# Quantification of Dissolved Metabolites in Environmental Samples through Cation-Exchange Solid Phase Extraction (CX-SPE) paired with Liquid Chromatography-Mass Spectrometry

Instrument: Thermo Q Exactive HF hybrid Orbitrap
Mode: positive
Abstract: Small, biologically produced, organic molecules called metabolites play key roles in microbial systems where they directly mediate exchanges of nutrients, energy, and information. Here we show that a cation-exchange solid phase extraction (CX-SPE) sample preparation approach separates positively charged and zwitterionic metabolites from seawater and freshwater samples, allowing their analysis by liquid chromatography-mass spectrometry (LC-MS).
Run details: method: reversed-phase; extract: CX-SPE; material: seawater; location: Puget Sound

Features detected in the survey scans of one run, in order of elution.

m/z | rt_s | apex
167.107 | 355 | 1.5e5
247.154 | 355 | 1.7e5
229.144 | 355 | 1.3e5
153.128 | 357 | 8.0e4
442.260 | 357 | 1.0e5
201.150 | 357 | 7.8e4
177.091 | 357 | 2.3e5
162.092 | 357 | 2.0e5
370.148 | 357 | 6.6e4
205.086 | 358 | 8.1e4
212.165 | 358 | 1.0e5
191.070 | 358 | 8.0e4
284.128 | 359 | 1.1e5
178.123 | 359 | 1.0e5
356.132 | 359 | 1.0e5
151.076 | 359 | 3.9e5
475.326 | 360 | 3.3e5
498.402 | 360 | 2.3e5
227.176 | 360 | 1.9e5
172.170 | 360 | 7.3e4
305.147 | 360 | 1.5e5
246.113 | 360 | 1.3e5
470.371 | 360 | 1.2e5
141.030 | 360 | 1.1e5
283.166 | 360 | 2.7e5
164.107 | 360 | 8.7e4
183.989 | 362 | 7.0e4
217.089 | 362 | 1.2e5
175.076 | 363 | 1.9e5
421.093 | 363 | 7.9e4
162.092 | 364 | 1.0e5
169.123 | 364 | 1.1e5
123.117 | 364 | 9.7e4
187.133 | 364 | 1.5e5
171.138 | 364 | 8.4e4
209.115 | 364 | 6.7e4
286.181 | 365 | 1.7e5
102.028 | 365 | 7.6e4
221.075 | 365 | 1.7e5
220.097 | 365 | 7.0e4
